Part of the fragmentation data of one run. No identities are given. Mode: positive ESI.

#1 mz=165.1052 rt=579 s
83.0603 -- 8; 107.0599 -- 6; 116.0069 -- 4; 119.9479 -- 3; 121.0747 -- 3; 124.0877 -- 100; 125.0832 -- 8; 148.0904 -- 6; 149.0501 -- 3; 149.0914 -- 4.

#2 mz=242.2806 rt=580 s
90.9755 -- 33; 106.9486 -- 7; 107.9638 -- 8; 121.0769 -- 7; 161.1053 -- 8; 177.1363 -- 8; 183.2066 -- 6; 191.1747 -- 7; 195.9762 -- 6; 242.2823 -- 100.

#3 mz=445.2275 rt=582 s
179.0771 -- 9; 208.8922 -- 9; 259.0397 -- 8; 316.9554 -- 9; 359.7268 -- 8; 375.1541 -- 9; 389.1758 -- 20; 399.2394 -- 13; 443.2342 -- 10; 443.3365 -- 100.

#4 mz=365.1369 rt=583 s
90.9753 -- 17; 92.9818 -- 3; 158.9623 -- 20; 184.8932 -- 3; 226.9498 -- 34; 261.1830 -- 3; 305.1975 -- 3; 320.0558 -- 3; 363.1638 -- 7; 365.1364 -- 100.

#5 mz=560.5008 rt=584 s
90.9780 -- 3; 195.9695 -- 3; 282.2711 -- 3; 391.6853 -- 3; 422.9723 -- 3; 425.2748 -- 3; 426.9788 -- 3; 515.3189 -- 4; 557.3828 -- 4; 560.5032 -- 100.

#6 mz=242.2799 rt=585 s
85.0885 -- 77; 85.1010 -- 100; 90.9754 -- 84; 106.9514 -- 39; 157.0697 -- 37; 213.9788 -- 45; 224.1241 -- 55; 225.1182 -- 47; 228.9003 -- 49; 240.1562 -- 82.

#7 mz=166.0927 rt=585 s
84.0602 -- 2; 85.0474 -- 2; 124.0638 -- 4; 124.0871 -- 100; 125.0710 -- 10; 148.0826 -- 3; 150.0705 -- 2.

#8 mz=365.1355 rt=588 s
90.9771 -- 22; 134.9891 -- 3; 158.9395 -- 5; 158.9634 -- 13; 226.9496 -- 15; 295.1205 -- 3; 330.1418 -- 3; 363.1764 -- 3; 363.2491 -- 3; 365.1353 -- 100.

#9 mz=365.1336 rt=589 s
90.9772 -- 22; 158.9634 -- 20; 184.8960 -- 4; 223.1023 -- 4; 226.9524 -- 14; 305.1368 -- 3; 363.1819 -- 7; 363.2163 -- 4; 363.2898 -- 3; 365.1380 -- 100.

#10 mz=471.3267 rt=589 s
139.0721 -- 7; 147.0151 -- 7; 190.0163 -- 8; 233.0266 -- 7; 295.9019 -- 8; 336.9315 -- 7; 351.1869 -- 7; 469.3204 -- 9; 469.3746 -- 8; 471.3277 -- 100.

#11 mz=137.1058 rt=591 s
91.0513 -- 9; 97.0770 -- 14; 109.0740 -- 8; 121.0918 -- 7; 137.1072 -- 100.

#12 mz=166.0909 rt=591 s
80.9496 -- 3; 83.0593 -- 2; 84.0463 -- 6; 85.0420 -- 5; 106.0673 -- 2; 108.0454 -- 2; 124.0871 -- 100; 125.0771 -- 12; 127.0559 -- 3; 148.0856 -- 7.

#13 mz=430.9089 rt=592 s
80.9509 -- 11; 90.9774 -- 28; 140.0772 -- 9; 146.0595 -- 9; 158.9672 -- 23; 213.0137 -- 12; 226.9509 -- 100; 412.4235 -- 8; 429.2780 -- 49; 429.3134 -- 33.

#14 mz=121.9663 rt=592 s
83.0616 -- 9; 121.9660 -- 100.

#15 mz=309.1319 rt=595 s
107.9684 -- 12; 181.0945 -- 12; 211.2074 -- 8; 237.1119 -- 12; 249.2279 -- 8; 259.0544 -- 11; 263.9617 -- 10; 307.0960 -- 11; 307.1534 -- 9; 309.1343 -- 100.

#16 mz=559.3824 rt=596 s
87.0436 -- 11; 181.1244 -- 10; 205.0510 -- 10; 216.9156 -- 11; 233.0234 -- 10; 324.9944 -- 11; 515.3168 -- 29; 557.2940 -- 14; 557.3594 -- 16; 559.3829 -- 100.

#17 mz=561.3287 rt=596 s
127.1258 -- 5; 295.8959 -- 11; 515.3173 -- 13; 558.3074 -- 6; 558.3975 -- 6; 558.4870 -- 8; 559.3196 -- 13; 559.3826 -- 100; 559.5200 -- 87; 561.3263 -- 91.

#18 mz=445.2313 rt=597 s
101.0690 -- 19; 137.0406 -- 20; 191.0079 -- 14; 195.9739 -- 28; 197.0826 -- 13; 226.9543 -- 25; 235.1306 -- 14; 349.1448 -- 14; 353.2322 -- 15; 443.3397 -- 100.

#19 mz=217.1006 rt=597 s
80.9489 -- 100; 82.9484 -- 13; 90.9756 -- 43; 129.9982 -- 10; 131.0086 -- 12; 134.0730 -- 11; 135.0691 -- 23; 181.1241 -- 10; 201.1418 -- 12; 215.1315 -- 11.

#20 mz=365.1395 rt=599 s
90.9774 -- 23; 158.9352 -- 3; 158.9632 -- 34; 162.9983 -- 4; 170.9767 -- 3; 226.9522 -- 9; 236.8514 -- 4; 237.1094 -- 3; 243.1003 -- 3; 365.1361 -- 100.

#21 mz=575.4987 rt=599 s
216.9136 -- 15; 232.1102 -- 13; 337.1072 -- 12; 347.2693 -- 13; 372.9544 -- 12; 376.1382 -- 13; 437.0537 -- 14; 469.3055 -- 12; 573.3657 -- 100; 575.5040 -- 62.

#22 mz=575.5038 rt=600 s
197.1147 -- 9; 244.1777 -- 9; 322.9868 -- 10; 326.8746 -- 10; 337.1018 -- 21; 369.0019 -- 13; 437.0967 -- 10; 573.3598 -- 46; 573.5161 -- 16; 575.5005 -- 100.

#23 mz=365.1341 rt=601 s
90.9765 -- 19; 158.9624 -- 8; 226.9536 -- 11; 227.9542 -- 4; 243.0967 -- 3; 263.2027 -- 4; 298.8618 -- 3; 319.8241 -- 4; 363.1866 -- 4; 365.1354 -- 100.

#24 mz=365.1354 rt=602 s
90.9747 -- 8; 158.9625 -- 11; 161.0967 -- 3; 226.8801 -- 3; 226.9513 -- 16; 230.1475 -- 3; 231.0779 -- 3; 279.1582 -- 3; 347.1598 -- 3; 365.1366 -- 100.

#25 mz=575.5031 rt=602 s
123.0424 -- 9; 167.1069 -- 8; 200.9527 -- 12; 332.9023 -- 9; 515.4454 -- 8; 527.3481 -- 14; 537.0340 -- 9; 573.3580 -- 53; 573.4361 -- 14; 575.5012 -- 100.

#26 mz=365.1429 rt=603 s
90.9755 -- 40; 141.0498 -- 17; 158.9657 -- 100; 181.0820 -- 17; 184.8873 -- 14; 226.9519 -- 70; 233.9342 -- 15; 249.2134 -- 25; 295.8964 -- 27; 363.1668 -- 32.

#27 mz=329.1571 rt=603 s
90.9771 -- 54; 137.0178 -- 12; 139.0726 -- 10; 158.9647 -- 11; 205.1052 -- 10; 207.1277 -- 13; 255.1163 -- 18; 263.9660 -- 16; 327.3843 -- 11; 329.1575 -- 100.

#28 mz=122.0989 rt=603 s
83.0600 -- 9; 95.0606 -- 4; 107.0572 -- 10; 122.0953 -- 100.

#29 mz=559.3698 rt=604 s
155.0410 -- 10; 158.9663 -- 12; 252.8809 -- 8; 515.3099 -- 9; 556.3701 -- 15; 556.4237 -- 9; 557.2635 -- 15; 557.3656 -- 10; 557.5004 -- 10; 559.3770 -- 100.

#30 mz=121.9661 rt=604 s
121.0934 -- 5; 121.9653 -- 86; 122.0407 -- 6; 122.0700 -- 14; 122.0968 -- 100.

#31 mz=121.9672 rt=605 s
83.0616 -- 7; 121.9654 -- 100.

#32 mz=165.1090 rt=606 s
104.9493 -- 5; 108.0067 -- 5; 123.0915 -- 4; 124.0870 -- 100; 125.0719 -- 18; 147.0947 -- 7; 148.0627 -- 5; 148.0882 -- 11; 149.0663 -- 8; 165.1109 -- 57.

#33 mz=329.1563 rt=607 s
90.9759 -- 28; 148.0136 -- 14; 149.0648 -- 11; 158.9619 -- 10; 163.0506 -- 8; 207.1223 -- 12; 327.1349 -- 12; 327.1741 -- 10; 327.3761 -- 8; 329.1554 -- 100.

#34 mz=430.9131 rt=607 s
90.9764 -- 17; 158.9656 -- 29; 226.9495 -- 100; 261.1104 -- 10; 294.9271 -- 10; 298.8923 -- 10; 428.3066 -- 21; 429.2108 -- 13; 429.2406 -- 13; 429.2804 -- 61.

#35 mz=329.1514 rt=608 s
90.9754 -- 100; 137.0576 -- 55; 158.9620 -- 59; 159.9671 -- 29; 165.1145 -- 33; 182.0879 -- 31; 183.0631 -- 57; 191.0621 -- 25; 208.9214 -- 39; 271.1570 -- 24.

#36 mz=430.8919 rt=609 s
90.9741 -- 33; 158.9660 -- 39; 226.9503 -- 100; 227.9544 -- 9; 294.9421 -- 8; 301.2115 -- 8; 428.3099 -- 17; 429.2196 -- 9; 429.2771 -- 28; 429.3156 -- 17.

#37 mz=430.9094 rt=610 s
90.9768 -- 36; 101.0743 -- 6; 158.9639 -- 19; 218.9204 -- 6; 226.9506 -- 100; 295.8984 -- 16; 361.2026 -- 7; 428.3058 -- 14; 428.3365 -- 10; 429.2859 -- 41.

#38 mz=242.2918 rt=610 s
85.0993 -- 35; 90.9785 -- 100; 107.9664 -- 59; 173.9887 -- 34; 195.9731 -- 70; 196.0992 -- 34; 196.9746 -- 42; 203.0406 -- 45; 213.9747 -- 34.

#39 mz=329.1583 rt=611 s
87.9754 -- 12; 90.9782 -- 21; 107.9673 -- 7; 158.9686 -- 18; 197.0751 -- 10; 207.1239 -- 18; 211.1001 -- 8; 255.1230 -- 14; 327.1443 -- 10; 329.1562 -- 100.

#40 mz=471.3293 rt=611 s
87.9770 -- 14; 147.0147 -- 12; 244.8508 -- 7; 279.9601 -- 8; 337.0989 -- 15; 361.3006 -- 7; 409.1562 -- 7; 468.2940 -- 7; 469.3067 -- 11; 471.3284 -- 100.

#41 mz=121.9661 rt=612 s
108.9468 -- 6; 121.9665 -- 100.

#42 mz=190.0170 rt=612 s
87.9775 -- 48; 104.0080 -- 100; 105.0026 -- 20; 106.0131 -- 8; 121.0755 -- 8; 135.0943 -- 10; 147.0147 -- 32; 149.0809 -- 13; 181.0998 -- 11; 190.0187 -- 19.

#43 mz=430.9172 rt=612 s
90.9766 -- 52; 158.9626 -- 18; 226.9525 -- 100; 294.9313 -- 8; 358.2176 -- 9; 365.1440 -- 9; 428.3114 -- 22; 428.9801 -- 11; 429.1951 -- 12; 429.2830 -- 51.

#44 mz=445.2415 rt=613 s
173.0808 -- 8; 255.0646 -- 6; 263.9580 -- 13; 331.9424 -- 16; 341.2008 -- 8; 399.2351 -- 12; 400.2349 -- 8; 443.2093 -- 12; 443.3341 -- 49; 445.2395 -- 100.

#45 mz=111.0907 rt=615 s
80.0505 -- 5; 98.0084 -- 5; 109.0172 -- 5; 111.0921 -- 100.

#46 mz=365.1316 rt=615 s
90.9762 -- 34; 158.9625 -- 24; 168.0358 -- 4; 193.0904 -- 4; 196.1034 -- 4; 226.9513 -- 25; 227.9572 -- 4; 308.1053 -- 4; 363.1766 -- 10; 365.1337 -- 100.

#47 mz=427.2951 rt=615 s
90.9770 -- 55; 101.0890 -- 31; 137.0592 -- 27; 158.9668 -- 46; 226.9505 -- 100; 257.1529 -- 33; 358.9653 -- 30; 362.1872 -- 28; 365.1934 -- 27; 425.2386 -- 29.

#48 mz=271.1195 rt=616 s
90.0342 -- 16; 135.0051 -- 34; 163.1518 -- 15; 189.1335 -- 21; 230.0911 -- 18; 230.1395 -- 100; 231.1283 -- 53; 250.8111 -- 19; 254.2397 -- 16; 255.1498 -- 15.

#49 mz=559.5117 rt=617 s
81.0343 -- 4; 145.0852 -- 4; 226.9363 -- 4; 352.9113 -- 3; 375.0106 -- 4; 389.9002 -- 5; 515.3126 -- 4; 557.2787 -- 5; 557.3718 -- 4; 559.5161 -- 100.

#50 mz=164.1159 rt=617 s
83.0544 -- 7; 84.0438 -- 6; 123.0906 -- 10; 124.0607 -- 10; 124.0875 -- 100; 145.0164 -- 6; 148.0826 -- 4; 164.1182 -- 38.

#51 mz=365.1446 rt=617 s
90.9761 -- 96; 142.9846 -- 18; 158.9646 -- 100; 162.9956 -- 18; 226.9492 -- 85; 296.8942 -- 19; 307.1912 -- 17; 363.1670 -- 18; 363.2094 -- 27; 363.2587 -- 24.

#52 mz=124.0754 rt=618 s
83.0590 -- 100.

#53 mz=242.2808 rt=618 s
85.0978 -- 37; 90.9759 -- 100; 106.9498 -- 31; 117.0748 -- 39; 129.9881 -- 73; 131.0822 -- 39; 147.0797 -- 37; 157.1066 -- 41; 213.9800 -- 41; 214.1540 -- 37.

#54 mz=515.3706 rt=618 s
90.9787 -- 69; 135.0021 -- 46; 195.9697 -- 94; 226.9604 -- 69; 263.9587 -- 99; 315.1642 -- 49; 331.9469 -- 100; 399.9312 -- 64; 423.0565 -- 46; 513.2658 -- 77.

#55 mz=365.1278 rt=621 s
90.9756 -- 83; 91.9818 -- 27; 158.9653 -- 45; 162.0142 -- 20; 223.0959 -- 17; 226.9529 -- 100; 227.9596 -- 28; 237.1104 -- 35; 295.0567 -- 17; 363.1879 -- 24.

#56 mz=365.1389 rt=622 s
90.9759 -- 18; 123.0427 -- 4; 125.0634 -- 4; 158.9621 -- 20; 226.9506 -- 25; 227.9532 -- 4; 235.9683 -- 5; 298.9662 -- 5; 363.1750 -- 5; 365.1381 -- 100.

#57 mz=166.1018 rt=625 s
82.0257 -- 2; 84.0458 -- 2; 107.0567 -- 3; 123.0926 -- 2; 124.0880 -- 100; 125.0568 -- 2; 125.0740 -- 7; 125.0908 -- 7; 148.0846 -- 6; 151.0127 -- 2.

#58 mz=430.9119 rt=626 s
90.9760 -- 29; 226.9529 -- 100; 296.9929 -- 7; 366.0547 -- 5; 392.0053 -- 5; 428.2387 -- 11; 428.2665 -- 10; 428.3101 -- 18; 429.2876 -- 11; 429.3402 -- 8.

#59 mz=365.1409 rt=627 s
90.9764 -- 36; 158.9650 -- 58; 163.0017 -- 7; 164.0808 -- 4; 184.8880 -- 4; 191.0685 -- 5; 206.1053 -- 3; 209.1033 -- 4; 226.9495 -- 20; 365.1370 -- 100.

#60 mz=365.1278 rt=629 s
90.9769 -- 81; 105.9895 -- 17; 158.9384 -- 18; 158.9638 -- 100; 173.0581 -- 12; 217.1130 -- 12; 226.9514 -- 75; 298.9758 -- 15; 319.1840 -- 15; 363.1612 -- 17.

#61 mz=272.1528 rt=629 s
135.0009 -- 42; 172.0933 -- 29; 204.9861 -- 59; 205.0734 -- 60; 221.1204 -- 26; 230.1154 -- 41; 230.1455 -- 100; 270.2585 -- 36; 270.2820 -- 30; 270.3189 -- 56.

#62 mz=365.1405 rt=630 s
90.9765 -- 36; 158.9634 -- 14; 159.9693 -- 5; 184.8945 -- 7; 226.9525 -- 33; 230.0036 -- 3; 295.1534 -- 4; 295.9529 -- 3; 363.2468 -- 5; 365.1363 -- 100.

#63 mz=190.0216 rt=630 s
84.0468 -- 9; 87.9774 -- 56; 104.0090 -- 100; 105.0040 -- 34; 134.0790 -- 8; 147.0139 -- 8; 165.9900 -- 7; 172.0273 -- 7; 173.0271 -- 8; 190.0200 -- 8.

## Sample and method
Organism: Homo sapiens
Mass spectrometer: impact
Study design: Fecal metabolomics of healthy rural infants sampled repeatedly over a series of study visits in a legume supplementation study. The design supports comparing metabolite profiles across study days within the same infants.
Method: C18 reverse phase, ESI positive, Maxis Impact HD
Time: day 12
Material: feces
Clinical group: healthy
Extract: ethanol-water (9:1)
Study: Malawi Legume Study
Tags: Stool, metabolomics
